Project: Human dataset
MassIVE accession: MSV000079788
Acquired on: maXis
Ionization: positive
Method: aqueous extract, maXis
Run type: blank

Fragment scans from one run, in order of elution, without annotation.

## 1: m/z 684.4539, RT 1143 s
picco 117.088 int. 6, picco 133.083 int. 7,
picco 141.159 int. 6, picco 177.108 int. 9,
picco 199.200 int. 6, picco 233.169 int. 7,
picco 682.117 int. 8, picco 682.472 int. 17,
picco 682.790 int. 14, picco 684.454 int. 100

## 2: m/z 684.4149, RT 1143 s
picco 133.075 int. 12, picco 161.102 int. 6,
picco 177.096 int. 10, picco 387.205 int. 7,
picco 639.711 int. 6, picco 663.369 int. 7,
picco 682.070 int. 13, picco 682.423 int. 29,
picco 682.746 int. 11, picco 684.415 int. 100

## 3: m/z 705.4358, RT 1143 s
picco 133.076 int. 10, picco 141.152 int. 9,
picco 166.077 int. 11, picco 177.100 int. 10,
picco 684.067 int. 12, picco 702.743 int. 15,
picco 703.079 int. 12, picco 703.404 int. 20,
picco 703.477 int. 18, picco 705.434 int. 100

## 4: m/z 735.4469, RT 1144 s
picco 141.153 int. 6, picco 175.121 int. 7,
picco 177.102 int. 6, picco 687.399 int. 5,
picco 732.094 int. 10, picco 732.424 int. 20,
picco 732.755 int. 14, picco 733.429 int. 9,
picco 733.472 int. 7, picco 735.449 int. 100

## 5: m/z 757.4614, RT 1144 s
picco 133.075 int. 9, picco 141.153 int. 7,
picco 166.077 int. 8, picco 175.120 int. 8,
picco 177.099 int. 7, picco 190.106 int. 7,
picco 755.109 int. 9, picco 755.457 int. 19,
picco 755.782 int. 10, picco 757.459 int. 100

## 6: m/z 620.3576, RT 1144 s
picco 331.924 int. 16, picco 393.941 int. 38,
picco 413.941 int. 17, picco 415.943 int. 21,
picco 455.951 int. 17, picco 457.946 int. 15,
picco 475.955 int. 31, picco 477.950 int. 46,
picco 539.962 int. 100, picco 557.970 int. 27

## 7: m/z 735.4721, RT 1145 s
picco 103.071 int. 5, picco 177.101 int. 6,
picco 688.755 int. 6, picco 731.795 int. 5,
picco 732.109 int. 10, picco 732.452 int. 20,
picco 732.781 int. 16, picco 733.103 int. 7,
picco 733.492 int. 6, picco 735.473 int. 100

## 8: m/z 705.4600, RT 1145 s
picco 133.079 int. 8, picco 141.155 int. 9,
picco 177.104 int. 11, picco 183.888 int. 12,
picco 702.763 int. 27, picco 703.101 int. 32,
picco 703.426 int. 17, picco 703.489 int. 17,
picco 703.764 int. 17, picco 705.461 int. 100

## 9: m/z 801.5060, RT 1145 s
picco 117.085 int. 11, picco 141.159 int. 14,
picco 175.128 int. 7, picco 177.103 int. 8,
picco 431.242 int. 8, picco 735.976 int. 8,
picco 764.501 int. 8, picco 799.510 int. 16,
picco 799.832 int. 7, picco 801.506 int. 100

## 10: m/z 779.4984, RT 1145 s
picco 133.076 int. 7, picco 141.156 int. 8,
picco 175.125 int. 11, picco 180.098 int. 7,
picco 210.106 int. 7, picco 257.236 int. 8,
picco 279.183 int. 7, picco 373.203 int. 7,
picco 777.519 int. 11, picco 779.493 int. 100

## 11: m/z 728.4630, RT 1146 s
picco 102.064 int. 15, picco 117.087 int. 13,
picco 141.157 int. 18, picco 177.106 int. 17,
picco 199.086 int. 15, picco 199.197 int. 18,
picco 662.427 int. 14, picco 685.407 int. 13,
picco 726.463 int. 15, picco 728.464 int. 100

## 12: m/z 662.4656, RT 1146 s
picco 117.093 int. 9, picco 158.968 int. 7,
picco 166.118 int. 6, picco 387.245 int. 6,
picco 439.208 int. 6, picco 538.399 int. 5,
picco 621.431 int. 6, picco 640.096 int. 10,
picco 659.449 int. 10, picco 662.464 int. 100

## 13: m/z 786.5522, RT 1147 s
picco 117.092 int. 6, picco 141.165 int. 7,
picco 157.160 int. 6, picco 199.205 int. 6,
picco 250.189 int. 6, picco 257.249 int. 6,
picco 286.216 int. 8, picco 784.567 int. 10,
picco 784.885 int. 7, picco 786.551 int. 100

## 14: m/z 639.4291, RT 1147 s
picco 117.093 int. 25, picco 133.087 int. 19,
picco 177.114 int. 30, picco 185.158 int. 20,
picco 197.083 int. 25, picco 205.143 int. 26,
picco 227.130 int. 19, picco 309.219 int. 20,
picco 637.533 int. 20, picco 639.429 int. 100

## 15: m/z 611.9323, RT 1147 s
picco 134.087 int. 16, picco 141.165 int. 16,
picco 144.078 int. 18, picco 147.102 int. 24,
picco 158.967 int. 16, picco 448.304 int. 15,
picco 609.422 int. 45, picco 609.754 int. 42,
picco 610.083 int. 49, picco 611.932 int. 100

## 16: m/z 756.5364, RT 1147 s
picco 117.091 int. 11, picco 133.088 int. 8,
picco 141.163 int. 14, picco 175.132 int. 8,
picco 229.209 int. 8, picco 249.169 int. 8,
picco 308.226 int. 8, picco 721.490 int. 8,
picco 754.581 int. 8, picco 756.533 int. 100

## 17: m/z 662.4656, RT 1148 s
picco 103.077 int. 12, picco 158.965 int. 7,
picco 175.134 int. 8, picco 199.093 int. 6,
picco 461.292 int. 6, picco 614.754 int. 8,
picco 658.783 int. 11, picco 659.527 int. 12,
picco 659.783 int. 7, picco 662.465 int. 100

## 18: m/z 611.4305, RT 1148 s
picco 133.087 int. 10, picco 144.078 int. 10,
picco 199.203 int. 8, picco 219.157 int. 8,
picco 425.172 int. 8, picco 581.406 int. 10,
picco 609.414 int. 16, picco 609.520 int. 7,
picco 609.751 int. 33, picco 611.429 int. 100

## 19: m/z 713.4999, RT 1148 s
picco 127.085 int. 4, picco 177.113 int. 4,
picco 188.104 int. 5, picco 199.100 int. 6,
picco 375.246 int. 4, picco 503.325 int. 4,
picco 668.765 int. 5, picco 711.158 int. 4,
picco 711.509 int. 6, picco 713.500 int. 100

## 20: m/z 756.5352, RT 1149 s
picco 117.092 int. 14, picco 133.088 int. 11,
picco 141.168 int. 22, picco 177.115 int. 17,
picco 199.210 int. 9, picco 264.205 int. 11,
picco 431.267 int. 9, picco 521.299 int. 8,
picco 703.138 int. 11, picco 756.536 int. 100

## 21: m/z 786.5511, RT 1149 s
picco 133.091 int. 10, picco 161.127 int. 11,
picco 177.119 int. 9, picco 251.189 int. 11,
picco 303.146 int. 9, picco 395.785 int. 13,
picco 778.730 int. 9, picco 784.202 int. 15,
picco 784.867 int. 12, picco 786.554 int. 100

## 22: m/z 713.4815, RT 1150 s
picco 158.961 int. 8, picco 171.175 int. 6,
picco 177.110 int. 6, picco 211.988 int. 5,
picco 215.198 int. 5, picco 531.348 int. 6,
picco 621.408 int. 5, picco 711.423 int. 7,
picco 711.500 int. 17, picco 713.484 int. 100

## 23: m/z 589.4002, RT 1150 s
picco 102.066 int. 11, picco 117.092 int. 8,
picco 133.081 int. 8, picco 183.057 int. 7,
picco 214.153 int. 7, picco 509.850 int. 7,
picco 561.801 int. 8, picco 573.903 int. 8,
picco 587.543 int. 7, picco 589.403 int. 100

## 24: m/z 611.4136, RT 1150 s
picco 102.065 int. 10, picco 103.075 int. 8,
picco 117.090 int. 9, picco 189.076 int. 9,
picco 199.148 int. 7, picco 283.266 int. 8,
picco 609.402 int. 21, picco 609.496 int. 12,
picco 609.738 int. 13, picco 611.414 int. 100

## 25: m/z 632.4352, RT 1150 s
picco 117.087 int. 10, picco 133.086 int. 15,
picco 215.203 int. 9, picco 233.168 int. 9,
picco 459.287 int. 11, picco 610.058 int. 15,
picco 615.420 int. 9, picco 629.409 int. 11,
picco 630.096 int. 10, picco 632.437 int. 100

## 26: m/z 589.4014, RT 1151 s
picco 102.065 int. 11, picco 132.009 int. 10,
picco 175.127 int. 13, picco 177.108 int. 14,
picco 434.196 int. 10, picco 479.319 int. 10,
picco 535.358 int. 11, picco 586.047 int. 11,
picco 587.439 int. 13, picco 589.400 int. 100

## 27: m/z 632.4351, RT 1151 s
picco 299.711 int. 15, picco 317.193 int. 14,
picco 347.205 int. 16, picco 390.247 int. 20,
picco 423.195 int. 14, picco 487.349 int. 16,
picco 610.055 int. 14, picco 629.410 int. 17,
picco 629.489 int. 23, picco 632.437 int. 100

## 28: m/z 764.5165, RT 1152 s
picco 217.120 int. 9, picco 233.169 int. 8,
picco 259.230 int. 9, picco 265.189 int. 8,
picco 292.134 int. 8, picco 453.356 int. 11,
picco 658.415 int. 9, picco 679.462 int. 10,
picco 761.563 int. 11, picco 764.517 int. 100

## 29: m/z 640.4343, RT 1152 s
picco 199.205 int. 7, picco 247.111 int. 7,
picco 257.250 int. 7, picco 284.265 int. 7,
picco 389.206 int. 7, picco 447.913 int. 7,
picco 595.716 int. 9, picco 617.437 int. 7,
picco 638.742 int. 14, picco 640.436 int. 100

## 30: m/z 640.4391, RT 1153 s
picco 133.090 int. 9, picco 177.113 int. 14,
picco 221.127 int. 11, picco 228.167 int. 12,
picco 283.257 int. 11, picco 311.292 int. 17,
picco 393.211 int. 9, picco 593.361 int. 11,
picco 638.604 int. 9, picco 640.436 int. 100

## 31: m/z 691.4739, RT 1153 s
picco 117.089 int. 11, picco 133.085 int. 20,
picco 177.113 int. 10, picco 199.206 int. 14,
picco 389.251 int. 13, picco 688.456 int. 18,
picco 688.684 int. 10, picco 688.799 int. 11,
picco 689.454 int. 10, picco 691.469 int. 100

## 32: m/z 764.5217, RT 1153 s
picco 141.160 int. 22, picco 158.961 int. 16,
picco 177.111 int. 43, picco 292.194 int. 16,
picco 309.276 int. 17, picco 489.300 int. 21,
picco 761.565 int. 16, picco 762.531 int. 16,
picco 762.574 int. 21, picco 764.522 int. 100

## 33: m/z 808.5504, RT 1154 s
picco 133.084 int. 14, picco 199.155 int. 9,
picco 243.229 int. 10, picco 265.190 int. 12,
picco 279.196 int. 9, picco 389.251 int. 12,
picco 463.219 int. 11, picco 805.609 int. 14,
picco 806.596 int. 11, picco 808.550 int. 100

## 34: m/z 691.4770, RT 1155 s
picco 117.089 int. 7, picco 141.163 int. 12,
picco 171.178 int. 7, picco 177.115 int. 9,
picco 197.775 int. 8, picco 544.038 int. 8,
picco 668.485 int. 7, picco 689.123 int. 7,
picco 689.529 int. 8, picco 691.476 int. 100

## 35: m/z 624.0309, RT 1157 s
picco 393.969 int. 4, picco 413.975 int. 3,
picco 415.971 int. 3, picco 455.986 int. 3,
picco 475.993 int. 4, picco 477.989 int. 7,
picco 540.005 int. 13, picco 558.016 int. 4,
picco 622.029 int. 100, picco 624.033 int. 3

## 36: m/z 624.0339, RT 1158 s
picco 393.970 int. 3, picco 413.975 int. 3,
picco 455.985 int. 4, picco 475.993 int. 3,
picco 477.988 int. 6, picco 540.005 int. 13,
picco 558.016 int. 4, picco 622.029 int. 100,
picco 624.032 int. 2

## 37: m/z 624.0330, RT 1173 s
picco 331.953 int. 3, picco 393.969 int. 4,
picco 413.976 int. 2, picco 415.971 int. 3,
picco 455.987 int. 3, picco 475.993 int. 3,
picco 477.988 int. 5, picco 540.005 int. 12,
picco 558.015 int. 6, picco 622.029 int. 100

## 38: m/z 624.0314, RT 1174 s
picco 331.952 int. 2, picco 393.970 int. 3,
picco 455.986 int. 3, picco 475.992 int. 2,
picco 477.989 int. 5, picco 540.004 int. 11,
picco 558.014 int. 4, picco 622.029 int. 100,
picco 624.032 int. 3

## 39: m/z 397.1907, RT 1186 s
picco 97.968 int. 30, picco 115.959 int. 100,
picco 141.953 int. 21, picco 169.997 int. 21,
picco 247.935 int. 21, picco 254.926 int. 22,
picco 256.880 int. 31, picco 267.940 int. 27,
picco 316.988 int. 30, picco 327.953 int. 24

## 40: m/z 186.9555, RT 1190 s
picco 97.968 int. 47, picco 100.931 int. 56,
picco 113.965 int. 22, picco 116.973 int. 20,
picco 118.942 int. 100, picco 126.967 int. 17,
picco 128.939 int. 19, picco 128.960 int. 15,
picco 141.956 int. 23, picco 145.933 int. 25
